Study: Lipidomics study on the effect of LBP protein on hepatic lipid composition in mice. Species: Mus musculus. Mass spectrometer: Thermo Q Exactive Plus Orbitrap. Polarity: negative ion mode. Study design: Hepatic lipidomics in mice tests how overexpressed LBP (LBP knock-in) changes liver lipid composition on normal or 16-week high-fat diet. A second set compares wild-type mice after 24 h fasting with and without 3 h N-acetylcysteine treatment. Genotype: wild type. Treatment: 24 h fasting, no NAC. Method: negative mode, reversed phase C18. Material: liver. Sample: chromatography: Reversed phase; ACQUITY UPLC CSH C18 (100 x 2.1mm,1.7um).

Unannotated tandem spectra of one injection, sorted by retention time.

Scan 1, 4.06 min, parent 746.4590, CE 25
#Peak m/z|intensity
82.9394|3.5
99.9246|21.2
115.9196|8.2
116.9272|5.8
311.2213|3.0
331.2626|11.1
396.1756|6.4
414.1869|72.2
428.1650|8.6
429.1721|11.8
447.1855|25.0
564.2579|3.0
746.4594|100.0

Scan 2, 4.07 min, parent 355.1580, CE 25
#Peak m/z|intensity
99.9247|6.8
115.9198|5.3
116.9275|23.6
227.1669|1.3
311.1681|2.5
325.1474|1.4
343.1578|4.5
355.1579|100.0

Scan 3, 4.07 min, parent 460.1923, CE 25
#Peak m/z|intensity
99.9247|100.0
116.9274|65.3
301.2234|42.7
398.1911|45.3
412.1741|43.9
414.1897|33.2
430.1776|55.5
460.1951|68.8

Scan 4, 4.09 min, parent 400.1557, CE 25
#Peak m/z|intensity
99.9247|69.7
100.9327|6.3
115.9196|76.7
116.9273|15.3
144.9225|35.4
301.2371|5.5
332.2672|21.2
355.1580|100.0

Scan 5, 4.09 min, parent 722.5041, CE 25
#Peak m/z|intensity
227.9935|0.6
283.2643|2.3
722.5035|100.0

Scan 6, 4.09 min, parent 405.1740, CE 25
#Peak m/z|intensity
90.8983|4.0
99.9248|45.2
100.9332|4.0
115.9198|24.6
116.9275|29.2
153.8589|4.1
156.9291|7.1
200.9198|7.0
212.8723|3.9
253.0520|4.7
255.2329|6.4
301.2378|4.3
387.1654|10.5
405.1736|100.0

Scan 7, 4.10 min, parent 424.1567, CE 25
#Peak m/z|intensity
99.9248|70.4
115.9197|87.9
116.9279|35.0
118.8995|30.4
144.9227|26.3
301.2285|43.5
356.1613|100.0
379.1573|77.1
388.4388|23.1

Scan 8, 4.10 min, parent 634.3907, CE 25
#Peak m/z|intensity
116.9275|26.3
271.7483|15.5
301.2083|35.7
301.2433|21.4
355.1573|100.0
379.1583|82.8
426.3055|19.3

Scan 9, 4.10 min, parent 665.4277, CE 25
#Peak m/z|intensity
137.1054|8.9
174.9553|39.4
197.2164|10.6
255.2330|68.3
283.2630|54.9
315.6697|9.0
461.2223|100.0

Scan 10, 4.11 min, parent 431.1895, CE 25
#Peak m/z|intensity
99.9247|55.5
100.9323|3.8
115.9197|25.8
116.9275|35.5
280.0407|2.6
281.0476|6.5
294.0573|6.0
320.0717|3.0
399.1227|18.6
413.1805|5.0
427.1589|13.7
431.1894|100.0

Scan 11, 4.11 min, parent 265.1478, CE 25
#Peak m/z|intensity
96.9589|5.2
265.1476|100.0

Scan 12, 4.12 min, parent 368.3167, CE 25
#Peak m/z|intensity
76.9394|2.3
110.9381|3.3
130.0864|37.4
212.7891|2.7
301.2347|4.4
324.2944|3.6
368.3191|100.0

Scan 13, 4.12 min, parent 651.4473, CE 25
#Peak m/z|intensity
105.9629|12.9
122.8820|15.2
174.9562|15.3
255.2332|65.7
301.2181|45.1
395.1864|100.0
413.1966|18.7
447.2400|22.8
468.8732|14.0
512.7010|15.9
515.1528|18.9
651.4431|25.0

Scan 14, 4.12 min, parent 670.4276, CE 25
#Peak m/z|intensity
93.0043|2.1
99.9246|13.0
115.9197|3.8
174.9547|5.2
227.7511|2.6
227.7723|3.5
255.2341|3.1
301.2216|4.5
331.2638|9.3
338.1554|35.0
371.1530|23.1
396.1754|5.8
414.1862|35.9
428.1680|4.1
466.3065|3.8
619.3905|2.9
655.0095|2.6
670.4266|100.0

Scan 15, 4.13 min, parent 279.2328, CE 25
#Peak m/z|intensity
243.0627|0.5
279.2326|100.0

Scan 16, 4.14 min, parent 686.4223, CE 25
#Peak m/z|intensity
99.9248|10.5
115.9197|6.5
116.9274|14.4
226.7556|4.5
355.1579|100.0
427.1610|4.1
431.1896|54.4
445.1712|6.5

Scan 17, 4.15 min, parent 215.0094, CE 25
#Peak m/z|intensity
214.9599|0.9
215.0092|100.0
215.1278|1.3

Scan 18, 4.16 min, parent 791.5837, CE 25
#Peak m/z|intensity
283.2640|100.0
284.2677|4.9
723.5971|27.9
791.5837|7.8

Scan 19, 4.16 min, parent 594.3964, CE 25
#Peak m/z|intensity
99.9247|8.3
255.2325|9.1
338.1553|62.1
594.3958|100.0

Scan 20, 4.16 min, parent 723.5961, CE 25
#Peak m/z|intensity
283.2640|100.0
284.2675|4.8

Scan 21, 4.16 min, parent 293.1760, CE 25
#Peak m/z|intensity
193.1590|7.3
220.1464|16.6
221.1541|73.9
236.1050|100.0
293.1783|96.4

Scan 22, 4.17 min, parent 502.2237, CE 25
#Peak m/z|intensity
103.9189|8.6
146.9741|15.1
190.9641|100.0
222.9536|5.5
226.8755|6.1
283.2643|4.4
305.2432|7.8
341.2150|19.5
385.2042|52.7
429.1945|46.0
502.2231|31.4

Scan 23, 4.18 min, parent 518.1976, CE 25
#Peak m/z|intensity
99.9247|63.0
115.9197|69.8
116.9274|49.7
124.1655|45.1
166.1419|49.3
175.9425|57.7
227.0093|100.0
301.2088|88.8
301.2415|53.0
474.2050|70.1

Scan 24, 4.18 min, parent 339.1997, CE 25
#Peak m/z|intensity
75.0074|4.6
101.0235|7.4
114.9379|1.6
115.9197|1.7
123.9676|1.5
219.7612|1.6
281.2502|1.8
301.2261|3.2
339.2000|100.0

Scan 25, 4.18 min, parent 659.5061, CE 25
#Peak m/z|intensity
88.1204|35.0
89.0041|82.0
130.0556|34.0
164.9839|62.5
174.9556|47.8
218.0457|38.9
254.8203|35.4
294.1852|39.0
301.2094|94.7
301.2450|53.1
327.2329|33.6
461.2222|42.8
540.5941|37.8
591.1775|100.0
616.7076|35.7

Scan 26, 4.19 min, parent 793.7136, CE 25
#Peak m/z|intensity
255.2347|5.2
283.2641|87.8
284.2672|100.0
285.2704|35.0
301.2164|6.2
725.6018|56.9

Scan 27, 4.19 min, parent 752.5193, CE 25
#Peak m/z|intensity
112.9847|1.9
227.8359|3.3
237.1841|2.0
283.2645|2.4
301.2200|3.7
303.2340|3.1
304.2372|2.4
480.3115|6.7
548.2980|2.1
752.5131|100.0

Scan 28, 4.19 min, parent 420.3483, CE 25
#Peak m/z|intensity
130.0864|38.9
301.2069|6.8
345.7962|3.9
374.2441|5.1
376.3595|6.2
389.2058|3.8
420.3491|100.0

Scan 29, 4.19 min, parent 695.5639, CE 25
#Peak m/z|intensity
255.2324|18.7
283.2640|100.0
284.2679|4.5
695.5643|15.0

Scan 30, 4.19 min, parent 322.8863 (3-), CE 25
#Peak m/z|intensity
76.3719|7.0
81.8730|6.7
106.9272|21.0
109.6256|7.6
114.5576|6.9
137.8698|7.6
146.9606|10.7
174.9553|100.0
186.9292|10.9
219.9735|7.3
231.3839|8.5
232.8918|15.6
236.8866|10.6
238.8995|11.3
254.9185|9.4
255.2320|49.2
279.2686|8.9
403.4289|7.6

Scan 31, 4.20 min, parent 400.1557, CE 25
#Peak m/z|intensity
99.9247|61.5
100.9326|6.8
115.9197|65.0
116.9274|13.9
144.9225|26.5
332.2688|4.6
355.1581|100.0

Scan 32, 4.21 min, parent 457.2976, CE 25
#Peak m/z|intensity
99.0073|11.4
99.9246|31.2
100.9246|13.8
113.0234|9.1
115.9197|73.9
116.9275|62.3
117.9353|27.2
118.9355|16.8
152.9951|11.5
168.0551|9.9
171.9471|7.6
172.9538|100.0
174.9557|54.7
229.2458|9.1
255.2317|7.4
283.2650|61.2
304.9148|19.1
320.8853|9.1

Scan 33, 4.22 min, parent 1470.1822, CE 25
#Peak m/z|intensity
283.2638|100.0
284.2675|31.6
723.5953|15.0
724.5952|17.9

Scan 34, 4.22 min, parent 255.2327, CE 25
#Peak m/z|intensity
255.1672|0.7
255.2326|100.0
255.2953|0.7

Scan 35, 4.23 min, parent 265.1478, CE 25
#Peak m/z|intensity
96.9590|6.2
265.1476|100.0

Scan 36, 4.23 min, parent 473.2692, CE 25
#Peak m/z|intensity
133.9901|1.4
144.8929|1.5
145.0071|4.3
188.9982|16.1
301.2299|2.5
429.2801|1.4
443.2605|2.0
473.2693|100.0

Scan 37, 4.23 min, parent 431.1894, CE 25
#Peak m/z|intensity
99.9247|22.2
115.9196|9.1
116.9274|16.4
158.9777|8.8
226.9650|6.2
294.0565|4.4
301.2306|5.3
399.1230|100.0
427.1595|4.3
431.1908|54.7

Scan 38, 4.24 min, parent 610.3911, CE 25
#Peak m/z|intensity
116.9275|8.8
355.1579|100.0

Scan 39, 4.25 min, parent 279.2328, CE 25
#Peak m/z|intensity
279.1248|1.2
279.1619|3.3
279.2327|100.0

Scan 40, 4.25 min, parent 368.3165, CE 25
#Peak m/z|intensity
92.0764|1.8
102.0549|21.4
110.9455|2.4
130.0865|22.3
153.8715|1.9
301.2367|4.7
338.2697|2.7
368.3188|100.0
